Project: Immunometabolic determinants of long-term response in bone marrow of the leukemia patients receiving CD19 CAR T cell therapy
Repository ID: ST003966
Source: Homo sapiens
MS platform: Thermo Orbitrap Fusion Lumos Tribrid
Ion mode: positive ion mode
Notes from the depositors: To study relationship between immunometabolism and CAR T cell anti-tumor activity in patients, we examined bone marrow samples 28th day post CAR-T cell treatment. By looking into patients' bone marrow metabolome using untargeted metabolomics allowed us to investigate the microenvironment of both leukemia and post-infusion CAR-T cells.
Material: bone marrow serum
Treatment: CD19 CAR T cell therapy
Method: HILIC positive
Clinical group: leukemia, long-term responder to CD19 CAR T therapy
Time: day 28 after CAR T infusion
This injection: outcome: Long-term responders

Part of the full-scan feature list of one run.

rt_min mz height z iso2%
10.99 159.0158 1.7e5 - -
11.00 97.9913 8.4e5 - -
11.00 316.0019 2.4e5 - -
11.01 256.9646 9.0e5 - -
11.03 199.9990 2.1e5 - -
11.04 198.9892 3.9e5 - -
11.05 125.1073 6.6e5 - -
11.06 97.9913 8.4e5 - -
11.07 149.0234 1.9e5 - -
11.08 126.1365 9.3e5 - -
11.09 97.9913 8.2e5 - -
11.09 222.0052 2.8e5 - -
11.10 139.9881 6.9e5 - -
11.11 141.0052 7.1e5 - -
11.11 420.9710 2.8e5 - -
11.11 140.0066 2.2e5 - -
11.11 200.0342 1.9e5 - -
11.12 140.0078 2.1e5 - -
11.13 126.1365 1.0e6 - -
11.17 139.0180 3.0e5 - -
11.20 158.9725 1.7e5 - -
11.22 141.0052 6.2e5 - -
11.24 124.0870 2.7e5 - -
11.25 126.1365 9.3e5 - -
11.25 113.9637 1.8e5 - -
11.29 126.0914 4.4e5 - -
11.30 106.0863 3.2e5 - -
11.31 141.0052 5.4e5 - -
11.34 97.9913 7.3e5 - -
11.34 140.0077 2.1e5 - -
11.36 126.1365 9.7e5 - -
11.36 80.1310 6.6e5 - -
11.36 168.1231 3.0e5 - -
11.38 139.9881 6.6e5 - -
11.38 344.9846 2.7e5 - -
11.41 256.1757 2.0e5 - -
11.42 98.9753 8.3e5 - -
11.45 141.0052 5.0e5 - -
11.46 139.9880 6.2e5 - -
11.46 126.0913 4.1e5 - -
